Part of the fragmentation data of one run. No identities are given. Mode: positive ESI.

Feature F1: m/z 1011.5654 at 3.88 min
126.0221; 999 / 496.2737; 194 / 478.2627; 114 / 335.2375; 109 / 480.2787; 97 / 460.2533; 75
353.2484; 72 / 462.2680; 64 / 159.1170; 61 / 337.2527; 58 / 161.1327; 40 / 208.0642; 39
70.0655; 35 / 497.2757; 32 / 317.2270; 29 / 371.2598; 27 / 157.1019; 27 / 147.1172; 26

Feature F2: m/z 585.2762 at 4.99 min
585.2766; 999 / 297.1229; 127 / 298.1272; 116 / 567.2691; 92 / 253.1333; 77 / 286.1961; 75
104.1072; 70 / 295.1208; 67 / 329.9806; 64 / 257.7337; 63

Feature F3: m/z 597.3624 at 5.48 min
180.1021; 999 / 162.1127; 629 / 181.1057; 168 / 163.1158; 51 / 304.1718; 29 / 328.2221; 27
464.4774; 27 / 121.9667; 25 / 306.1170; 25 / 73.0207; 24 / 391.0045; 23 / 83.8703; 21

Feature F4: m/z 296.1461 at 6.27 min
232.9285; 999 / 250.9387; 675 / 84.9601; 221 / 204.9336; 216 / 214.9176; 199 / 222.9434; 172
176.9387; 158 / 90.9767; 57 / 256.0025; 56 / 62.0604; 52 / 57.0705; 50 / 95.0856; 50
186.9229; 46 / 80.9478; 44 / 158.9282; 42 / 85.1013; 34 / 81.0701; 34 / 90.9234; 32

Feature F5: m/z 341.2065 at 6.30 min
341.2068; 999 / 323.1959; 202 / 62.9822; 151 / 237.0869; 17 / 311.2836; 14

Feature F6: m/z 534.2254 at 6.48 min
208.0016; 999 / 262.9225; 126 / 534.2238; 119 / 189.9906; 54 / 126.0219; 52 / 64.9778; 48
195.0025; 46 / 306.1045; 39 / 216.7554; 37 / 267.2831; 36 / 90.9769; 32 / 292.8112; 32
53.9777; 27 / 91.9009; 26 / 56.0529; 24

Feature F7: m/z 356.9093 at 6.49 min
90.9767; 999 / 220.9345; 490 / 288.9209; 167 / 158.9637; 28

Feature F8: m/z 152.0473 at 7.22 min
88.0044; 999 / 97.0097; 650 / 111.0203; 236 / 115.9642; 228 / 100.0144; 215 / 152.0475; 194
133.9747; 149 / 89.0021; 133 / 138.9801; 120 / 98.0074; 110 / 59.0734; 81 / 78.9991; 57
109.0193; 53 / 117.9594; 48 / 58.0657; 40 / 106.0149; 36 / 128.0193; 35 / 100.0245; 28

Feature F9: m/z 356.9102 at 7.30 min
90.9767; 999 / 220.9348; 565 / 288.9207; 202 / 158.9640; 29 / 334.2011; 28 / 184.8881; 26
286.2234; 23 / 109.8476; 22

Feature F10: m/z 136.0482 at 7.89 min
136.0486; 999 / 109.0763; 126 / 91.0539; 83 / 119.0352; 72 / 111.0380; 65 / 72.9698; 58

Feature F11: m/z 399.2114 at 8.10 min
399.2111; 999 / 57.0704; 578 / 156.1381; 44 / 132.0024; 37 / 326.6835; 33 / 255.8969; 33
306.7804; 33 / 53.0845; 24
